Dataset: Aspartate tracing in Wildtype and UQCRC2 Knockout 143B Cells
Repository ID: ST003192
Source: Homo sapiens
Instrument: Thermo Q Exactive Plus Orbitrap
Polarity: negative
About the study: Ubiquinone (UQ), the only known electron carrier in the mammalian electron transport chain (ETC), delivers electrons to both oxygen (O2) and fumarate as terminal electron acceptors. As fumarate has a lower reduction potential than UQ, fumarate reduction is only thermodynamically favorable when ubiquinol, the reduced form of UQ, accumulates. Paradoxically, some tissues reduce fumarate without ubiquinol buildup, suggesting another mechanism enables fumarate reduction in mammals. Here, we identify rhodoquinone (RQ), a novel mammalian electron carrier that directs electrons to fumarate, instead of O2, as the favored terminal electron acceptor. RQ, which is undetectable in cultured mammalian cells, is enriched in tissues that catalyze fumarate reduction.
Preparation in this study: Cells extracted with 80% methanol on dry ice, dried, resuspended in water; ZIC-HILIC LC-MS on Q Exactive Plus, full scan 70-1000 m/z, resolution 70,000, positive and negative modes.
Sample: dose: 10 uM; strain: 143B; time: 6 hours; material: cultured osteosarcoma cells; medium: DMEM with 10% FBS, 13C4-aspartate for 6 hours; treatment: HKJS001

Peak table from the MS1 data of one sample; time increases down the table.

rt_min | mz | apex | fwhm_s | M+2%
5.37 | 127.896 | 2.6e4 | 6 | -
5.37 | 159.029 | 2.6e4 | 7 | -
5.37 | 111.080 | 2.3e4 | 9 | -
5.37 | 319.097 | 2.7e4 | 16 | -
5.39 | 131.083 | 4.3e4 | 14 | -
5.39 | 150.055 | 2.6e4 | 20 | -
5.42 | 130.081 | 6.9e4 | 20 | -
5.42 | 187.041 | 6.7e4 | 10 | -
5.42 | 95.024 | 4.2e4 | 19 | -
5.42 | 170.100 | 3.0e4 | 32 | -
5.42 | 243.087 | 2.4e4 | 12 | -
5.42 | 228.070 | 2.3e4 | 28 | -
5.42 | 229.082 | 3.8e4 | 14 | -
5.44 | 101.023 | 2.3e5 | 26 | -
5.44 | 154.946 | 1.2e5 | 35 | -
5.44 | 139.006 | 7.9e4 | 16 | -
5.44 | 284.167 | 3.3e4 | 15 | -
5.44 | 198.953 | 2.9e4 | 16 | -
5.44 | 270.975 | 2.8e4 | 14 | -
5.44 | 152.034 | 2.7e4 | 35 | -
5.44 | 77.968 | 2.4e4 | 25 | -
5.44 | 113.096 | 2.4e4 | 10 | -
5.47 | 146.045 | 1.1e5 | 16 | -
5.47 | 134.035 | 5.2e4 | 12 | -
5.47 | 114.935 | 5.0e4 | 10 | -
5.47 | 92.024 | 4.8e4 | 29 | -
5.47 | 111.007 | 4.5e4 | 46 | -
5.47 | 184.097 | 3.4e4 | 41 | -
5.47 | 187.060 | 3.3e4 | 33 | -
5.47 | 330.130 | 3.1e4 | 23 | -
5.47 | 177.091 | 2.9e4 | 13 | -
5.47 | 155.045 | 2.9e4 | 6 | -
5.47 | 381.155 | 2.8e4 | 31 | -
5.47 | 204.912 | 2.6e4 | 6 | -
5.47 | 215.092 | 2.6e4 | 14 | -
5.47 | 242.872 | 2.5e4 | 49 | -
5.49 | 105.044 | 5.1e4 | 13 | -
5.49 | 121.051 | 4.9e4 | 10 | -
5.49 | 108.044 | 4.6e4 | 74 | -
5.49 | 118.040 | 4.5e4 | 10 | -
5.49 | 150.066 | 4.1e4 | 10 | -
5.49 | 82.040 | 3.3e4 | 22 | -
5.49 | 107.043 | 3.2e4 | 13 | -
5.49 | 124.050 | 3.2e4 | 9 | -
5.49 | 189.077 | 3.1e4 | 9 | -
5.49 | 108.020 | 2.9e4 | 6 | -
5.49 | 115.002 | 2.6e4 | 7 | -
5.49 | 172.061 | 2.6e4 | 9 | -
5.49 | 162.959 | 2.4e4 | 9 | -
5.51 | 157.115 | 7.8e4 | 17 | -
5.51 | 120.055 | 5.7e4 | 12 | -
5.51 | 149.059 | 2.7e4 | 58 | -
5.54 | 107.035 | 1.7e5 | 12 | -
5.54 | 148.050 | 5.1e4 | 19 | -
5.54 | 136.050 | 4.1e4 | 9 | -
5.54 | 99.924 | 3.5e4 | 49 | -
5.54 | 239.871 | 3.0e4 | 20 | -
5.54 | 140.034 | 2.7e4 | 29 | -
5.54 | 130.058 | 2.3e4 | 6 | -
5.56 | 235.039 | 6.2e4 | 14 | -
5.56 | 159.029 | 3.0e4 | 16 | -
5.56 | 186.084 | 2.8e4 | 38 | -
5.56 | 232.924 | 2.3e4 | 26 | -
5.59 | 208.097 | 2.7e4 | 7 | -
5.61 | 101.023 | 2.2e5 | 13 | -
5.61 | 73.028 | 1.4e5 | 80 | -
5.61 | 128.028 | 3.3e4 | 7 | -
5.61 | 99.080 | 2.8e4 | 39 | -
5.61 | 186.157 | 2.6e4 | 25 | -
5.61 | 164.107 | 2.6e4 | 10 | -
5.62 | 281.111 | 3.9e4 | 9 | -
5.64 | 199.072 | 5.8e4 | 13 | -
5.64 | 177.091 | 3.3e4 | 20 | -
5.64 | 142.094 | 2.9e4 | 10 | -
5.64 | 72.008 | 2.8e4 | 46 | -
5.64 | 122.043 | 2.4e4 | 13 | -
5.64 | 163.075 | 2.3e4 | 13 | -
5.66 | 125.899 | 5.3e4 | 10 | -
5.66 | 114.935 | 4.9e4 | 6 | -
5.66 | 127.896 | 2.6e4 | 12 | -
5.66 | 154.094 | 2.6e4 | 6 | -
5.66 | 239.064 | 2.5e4 | 14 | -
5.66 | 198.149 | 2.4e4 | 10 | -
5.66 | 141.018 | 2.3e4 | 10 | -
5.66 | 122.060 | 2.3e4 | 23 | -
5.68 | 157.115 | 7.1e4 | 17 | -
5.68 | 128.029 | 6.0e4 | 7 | -
5.68 | 165.990 | 5.6e4 | 20 | -
5.68 | 136.050 | 4.9e4 | 6 | -
5.68 | 192.102 | 4.4e4 | 26 | -
5.68 | 150.066 | 3.0e4 | 19 | -
5.68 | 448.179 | 2.8e4 | 16 | -
5.68 | 130.058 | 2.4e4 | 12 | -
5.68 | 124.050 | 2.3e4 | 6 | -
5.69 | 317.078 | 8.2e4 | 23 | -
5.69 | 315.049 | 4.1e4 | 15 | -
5.69 | 368.107 | 2.9e4 | 14 | -
5.69 | 251.032 | 2.4e4 | 39 | -
5.71 | 302.060 | 3.0e4 | 14 | -
5.71 | 339.060 | 3.0e4 | 13 | -
